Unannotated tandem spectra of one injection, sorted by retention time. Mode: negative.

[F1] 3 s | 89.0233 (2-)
peak 71.0128 22
peak 87.0078 19
peak 89.0235 999

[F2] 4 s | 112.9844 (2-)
peak 68.9947 999
peak 112.9847 91

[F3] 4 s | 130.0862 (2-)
peak 77.9462 6
peak 83.8224 6
peak 130.0866 999
peak 133.3877 6

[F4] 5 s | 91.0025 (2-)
peak 59.0125 414
peak 59.9662 102
peak 74.6069 90
peak 74.9898 999
peak 76.8036 139
peak 77.9497 143
peak 84.3867 90
peak 86.3679 111
peak 87.8869 129
peak 89.0426 88
peak 93.0004 975
peak 94.3938 91
peak 96.2337 170
peak 107.8848 135

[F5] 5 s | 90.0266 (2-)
peak 58.9414 36
peak 64.4221 32
peak 70.4676 25
peak 70.7038 34
peak 77.9511 33
peak 83.6875 35
peak 86.3733 33
peak 87.6884 34
peak 87.7280 32
peak 90.0268 999
peak 91.9529 39
peak 96.2374 36

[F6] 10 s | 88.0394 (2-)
peak 55.8672 10
peak 61.3371 8
peak 64.4188 9
peak 68.0777 9
peak 77.9457 9
peak 79.5959 11
peak 83.1702 8
peak 83.2531 8
peak 88.0394 999
peak 91.4299 9
peak 95.8800 9
peak 95.9173 9
peak 96.2341 11
peak 107.8880 11

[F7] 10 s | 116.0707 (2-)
peak 50.5140 11
peak 53.2696 9
peak 58.9330 10
peak 62.7410 9
peak 76.1647 11
peak 77.9423 15
peak 83.1030 11
peak 83.3072 11
peak 86.3601 13
peak 95.4490 12
peak 96.2254 14
peak 107.8759 14
peak 116.0708 999
peak 121.7859 13

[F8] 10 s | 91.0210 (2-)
peak 59.0128 114
peak 59.9662 107
peak 74.9898 999
peak 75.9611 50
peak 91.0212 197
peak 93.0004 682

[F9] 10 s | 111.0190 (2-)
peak 60.1713 19
peak 70.2707 19
peak 70.7000 21
peak 76.5349 20
peak 77.9471 27
peak 96.2312 26
peak 111.0191 999
peak 121.7951 19

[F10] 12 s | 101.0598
peak 56.9947 193
peak 58.9342 27
peak 60.9918 122
peak 67.8801 22
peak 70.0519 23
peak 73.0282 44
peak 77.9423 27
peak 101.0599 999

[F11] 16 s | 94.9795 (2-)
peak 76.9691 999
peak 94.9797 444

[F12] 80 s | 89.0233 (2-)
peak 66.3368 7
peak 71.0128 21
peak 74.9900 9
peak 77.9527 10
peak 78.5030 10
peak 82.0041 9
peak 87.0080 15
peak 89.0234 999
peak 99.4961 9

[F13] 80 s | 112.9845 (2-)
peak 68.9947 999
peak 112.9843 55

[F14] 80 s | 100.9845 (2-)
peak 56.9948 999
peak 60.9920 618
peak 64.4213 56
peak 72.6128 62
peak 75.6603 53
peak 75.7781 72
peak 75.8071 64
peak 75.8694 68
peak 77.9489 95
peak 79.0546 57
peak 79.1090 53
peak 79.1859 59
peak 82.8290 59
peak 117.1595 63

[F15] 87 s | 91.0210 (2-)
peak 59.0126 31
peak 59.9662 106
peak 74.9897 999
peak 75.9610 31
peak 91.0211 188
peak 93.0004 697

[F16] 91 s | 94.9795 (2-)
peak 76.9690 999
peak 94.9797 442

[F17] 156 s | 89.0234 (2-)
peak 54.1297 13
peak 58.9385 15
peak 60.2305 13
peak 70.6995 14
peak 71.0126 18
peak 74.5558 14
peak 77.8247 13
peak 77.8920 14
peak 77.9617 13
peak 85.3081 15
peak 89.0235 999
peak 96.2287 13
peak 103.6347 14
peak 107.8823 17

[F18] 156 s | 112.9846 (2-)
peak 68.9947 999
peak 112.9842 58

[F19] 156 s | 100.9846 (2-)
peak 55.5756 47
peak 56.9948 999
peak 60.9920 583
peak 62.1488 51
peak 69.4332 48
peak 72.0578 48
peak 75.2832 65
peak 78.7593 55
peak 82.1201 56
peak 82.1258 60
peak 82.1624 64
peak 82.2178 53
peak 96.2262 57
peak 107.8083 54

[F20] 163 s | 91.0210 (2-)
peak 59.9662 117
peak 74.9898 999
peak 75.9612 54
peak 91.0211 187
peak 93.0004 683

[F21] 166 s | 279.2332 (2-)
peak 279.2333 999

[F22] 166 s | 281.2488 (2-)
peak 281.1282 19
peak 281.2490 999

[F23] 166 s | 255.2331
peak 255.2333 999

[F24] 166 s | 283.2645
peak 154.8699 8
peak 183.0120 43
peak 283.2647 999

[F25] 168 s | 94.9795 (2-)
peak 76.9690 999
peak 94.9797 403

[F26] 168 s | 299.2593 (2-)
peak 185.0061 21
peak 299.2597 999

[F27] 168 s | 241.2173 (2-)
peak 72.0218 5
peak 75.1910 6
peak 79.9563 164
peak 82.1851 6
peak 94.4877 5
peak 94.6558 5
peak 107.8861 6
peak 121.0646 6
peak 149.0600 46
peak 175.0756 8
peak 229.0178 40
peak 241.2175 999
peak 253.2174 38

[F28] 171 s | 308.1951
peak 57.0336 94
peak 79.9563 136
peak 87.0079 61
peak 95.9511 83
peak 96.9592 324
peak 136.0838 29
peak 245.1914 24
peak 246.1949 378
peak 290.1850 999
peak 308.1949 563

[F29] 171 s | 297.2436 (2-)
peak 79.9563 65
peak 119.0494 127
peak 170.0038 18
peak 183.0119 813
peak 185.1180 41
peak 197.0276 47
peak 297.2433 999

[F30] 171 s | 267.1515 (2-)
peak 79.9561 9
peak 95.9512 23
peak 96.9591 83
peak 267.1510 999
peak 287.1319 7
peak 299.1321 7
peak 433.2397 7

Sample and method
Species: Homo sapiens
Mass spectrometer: Thermo Q Exactive HF hybrid Orbitrap
Study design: Global polar stool metabolomics in children at high risk of peanut allergy, comparing those who developed peanut allergy with those who stayed tolerant. Stool was sampled in infancy and again in mid-childhood from the same children.
Material: feces
Clinical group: not peanut allergic (tolerant)
Sample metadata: allergic infant: Tolerant 8 yrs; chromatography: HILIC; SeQuant ZIC-pHILIC (150 x 2.1 mm,5um)
Data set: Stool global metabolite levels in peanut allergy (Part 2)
